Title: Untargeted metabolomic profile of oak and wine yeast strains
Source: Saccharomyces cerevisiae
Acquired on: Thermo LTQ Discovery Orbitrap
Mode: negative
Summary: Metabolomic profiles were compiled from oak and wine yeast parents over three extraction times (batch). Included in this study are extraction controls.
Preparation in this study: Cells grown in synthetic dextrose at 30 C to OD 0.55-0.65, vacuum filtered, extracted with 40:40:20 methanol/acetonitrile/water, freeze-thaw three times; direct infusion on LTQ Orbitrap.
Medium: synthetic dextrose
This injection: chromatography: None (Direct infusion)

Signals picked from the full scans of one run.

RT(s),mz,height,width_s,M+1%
40,656.681,3.9e4,4,-
40,164.083,3.4e4,4,-
40,163.968,1.1e5,11,-
40,83.014,2.8e4,6,-
41,655.557,2.3e5,5,-
41,72.839,6.9e4,4,-
41,163.891,6.4e4,5,-
41,72.830,5.5e4,1,-
41,195.676,5.4e4,8,-
41,196.552,2.2e4,4,-
41,656.175,3.3e5,8,-
41,656.267,2.2e5,3,-
41,59.014,2.8e4,3,-
42,163.950,7.3e4,5,-
43,656.148,2.9e5,2,-
